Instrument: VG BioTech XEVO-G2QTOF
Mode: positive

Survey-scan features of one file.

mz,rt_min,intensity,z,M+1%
182.984,8.83,1.3e2,-,-
163.039,8.83,1.1e2,-,-
186.958,8.83,2.2e2,-,-
269.212,8.83,1.2e2,-,-
329.247,8.83,1.2e2,-,-
185.154,8.83,1.2e2,-,-
182.981,8.84,1.2e2,-,-
106.086,8.84,1.4e2,-,-
115.965,8.84,1.2e2,-,-
223.993,8.85,1.4e2,-,-
112.523,8.85,1.2e2,-,-
190.956,8.85,2.2e2,-,-
140.995,8.85,2.1e2,-,-
153.130,8.85,1.4e2,-,-
154.989,8.85,1.3e2,-,-
186.982,8.86,3.4e2,-,-
91.503,8.86,1.9e2,-,-
85.077,8.86,1.5e2,-,-
156.994,8.86,1.4e2,-,-
114.018,8.87,1.3e2,-,-
199.171,8.87,1.4e2,-,-
279.229,8.87,3.0e2,-,-
186.986,8.87,2.9e2,-,-
158.003,8.87,1.3e2,-,-
171.149,8.88,1.5e2,-,-
111.525,8.88,1.1e2,-,-
188.960,8.88,2.2e2,-,-
153.126,8.88,1.3e2,-,-
190.960,8.89,2.3e2,-,-
141.990,8.89,1.5e2,-,-
221.969,8.89,1.3e2,-,-
110.019,8.89,3.6e2,-,-
99.514,8.89,1.6e2,-,-
221.975,8.89,1.3e2,-,-
141.983,8.90,3.6e2,-,-
279.239,8.90,3.4e2,-,-
101.069,8.90,1.4e2,-,-
91.505,8.90,2.5e2,-,-
295.224,8.90,1.5e2,-,-
114.016,8.90,1.5e2,-,-
182.986,8.90,1.2e2,-,-
284.914,8.91,1.9e2,-,-
106.087,8.91,1.3e2,-,-
213.187,8.92,1.2e2,-,-
149.930,8.92,1.7e2,-,-
182.963,8.92,1.4e2,-,-
147.937,8.93,1.3e2,-,-
160.983,8.93,1.2e2,-,-
141.979,8.96,1.4e2,-,-
91.508,8.96,1.3e2,-,-
132.530,8.96,1.1e2,-,-
158.961,8.97,3.3e2,-,-
129.512,8.97,1.7e2,-,-
158.000,8.97,1.4e2,-,-
99.513,8.97,1.6e2,-,-
171.151,8.97,1.2e2,-,-
297.247,8.97,2.1e2,-,-
223.989,8.97,1.6e2,-,-
163.038,8.97,1.3e2,-,-
153.129,8.97,1.2e2,-,-
149.928,8.98,1.7e2,-,-
113.017,8.98,3.3e2,-,-
140.995,8.98,3.0e2,-,-
223.985,8.98,2.1e2,-,-
147.930,8.98,2.0e2,-,-
143.959,8.98,1.3e2,-,-
142.988,8.98,1.1e2,-,-
213.181,8.98,1.5e2,-,-
284.917,8.98,1.3e2,-,-
221.969,8.98,1.2e2,-,-
169.977,8.98,1.2e2,-,-
207.177,8.99,1.2e2,-,-
131.534,8.99,2.0e2,-,-
279.229,9.00,2.8e2,-,-
158.005,9.00,1.3e2,-,-
221.975,9.00,1.2e2,-,-
110.023,9.00,1.7e2,-,-
91.504,9.01,2.2e2,-,-
165.982,9.01,1.4e2,-,-
90.503,9.01,3.6e2,-,-
227.202,9.01,1.5e2,-,-
195.994,9.02,1.4e2,-,-
148.064,9.02,1.4e2,-,-
163.041,9.03,2.0e2,-,-
101.074,9.03,1.4e2,-,-
279.232,9.03,3.4e2,-,-
156.990,9.03,2.4e2,-,-
163.037,9.04,2.2e2,-,-
188.962,9.04,1.7e2,-,-
286.904,9.05,1.1e2,-,-
281.245,9.05,2.5e2,-,-
147.930,9.06,1.7e2,-,-
153.126,9.06,1.3e2,-,-
281.250,9.06,2.4e2,-,-
158.000,9.06,1.7e2,-,-
128.951,9.06,1.2e2,-,-
120.527,9.06,1.1e2,-,-
284.917,9.07,1.7e2,-,-
85.075,9.07,1.6e2,-,-
165.983,9.07,1.5e2,-,-
188.953,9.08,1.9e2,-,-
115.964,9.08,1.4e2,-,-
279.234,9.08,2.7e2,-,-
143.957,9.08,1.3e2,-,-
140.996,9.09,2.7e2,-,-
182.963,9.09,1.5e2,-,-
91.502,9.09,2.5e2,-,-
329.253,9.09,1.1e2,-,-
188.956,9.10,2.3e2,-,-
190.959,9.10,2.0e2,-,-
241.220,9.10,1.1e2,-,-
160.983,9.10,1.8e2,-,-
91.505,9.10,1.6e2,-,-
195.997,9.10,1.6e2,-,-
163.040,9.10,1.7e2,-,-
478.290,9.10,1.7e2,-,-
156.992,9.10,1.4e2,-,-
279.225,9.10,1.1e2,-,-
102.128,9.10,1.1e2,-,-
284.339,9.11,3.6e2,-,-
115.966,9.11,1.2e2,-,-
106.084,9.11,1.2e2,-,-
142.992,9.11,1.2e2,-,-
186.983,9.14,3.8e2,-,-
149.931,9.14,2.2e2,-,-
171.150,9.14,1.7e2,-,-
223.986,9.14,2.9e2,-,-
130.007,9.14,1.4e2,-,-
91.502,9.15,2.8e2,-,-
110.021,9.15,2.4e2,-,-
520.328,9.15,2.4e2,-,-
114.015,9.15,1.8e2,-,-
281.248,9.15,2.2e2,-,-
253.215,9.16,1.2e2,-,-
132.531,9.16,1.2e2,-,-
520.338,9.16,2.6e2,-,-
131.532,9.16,2.5e2,-,-
223.990,9.16,2.3e2,-,-
195.992,9.16,1.7e2,-,-
255.234,9.16,1.6e2,-,-
182.964,9.16,1.8e2,-,-
186.955,9.16,1.2e2,-,-
112.519,9.17,3.5e2,-,-
113.011,9.17,1.5e2,-,-
279.237,9.18,2.6e2,-,-
149.025,9.18,1.7e2,-,-
85.074,9.18,1.1e2,-,-
158.965,9.18,1.4e2,-,-
110.017,9.19,1.6e2,-,-
178.992,9.19,1.1e2,-,-
113.020,9.19,1.1e2,-,-
132.529,9.19,1.8e2,-,-
182.968,9.19,1.5e2,-,-
156.991,9.20,2.6e2,-,-
221.971,9.20,1.4e2,-,-
251.200,9.20,1.2e2,-,-
153.126,9.20,1.2e2,-,-
255.230,9.20,1.8e2,-,-
90.502,9.20,2.6e2,-,-
182.963,9.21,2.2e2,-,-
188.955,9.21,1.9e2,-,-
223.983,9.21,1.7e2,-,-
129.511,9.21,1.4e2,-,-
106.086,9.21,1.3e2,-,-
297.242,9.22,1.9e2,-,-
227.195,9.22,1.4e2,-,-
241.220,9.22,1.4e2,-,-
149.022,9.22,1.2e2,-,-
130.968,9.22,1.1e2,-,-
147.932,9.22,2.8e2,-,-
171.151,9.22,1.6e2,-,-
284.910,9.23,1.5e2,-,-
142.989,9.23,1.3e2,-,-
156.987,9.23,1.4e2,-,-
223.971,9.24,1.2e2,-,-
241.211,9.24,1.2e2,-,-
221.975,9.24,2.5e2,-,-
147.928,9.24,1.5e2,-,-
99.510,9.24,1.2e2,-,-
286.907,9.24,1.2e2,-,-
158.964,9.25,2.7e2,-,-
195.991,9.26,1.9e2,-,-
163.039,9.26,1.6e2,-,-
297.238,9.27,1.5e2,-,-
131.535,9.27,2.1e2,-,-
221.980,9.27,1.3e2,-,-
223.992,9.27,1.8e2,-,-
141.983,9.28,3.8e2,-,-
129.512,9.28,1.4e2,-,-
169.974,9.28,1.3e2,-,-
99.510,9.28,1.2e2,-,-
279.234,9.28,2.6e2,-,-
156.992,9.28,2.4e2,-,-
221.974,9.28,2.3e2,-,-
253.212,9.28,1.2e2,-,-
91.504,9.31,3.8e2,-,-
158.961,9.31,3.2e2,-,-
110.019,9.31,2.5e2,-,-
101.070,9.31,2.3e2,-,-
114.016,9.31,1.8e2,-,-
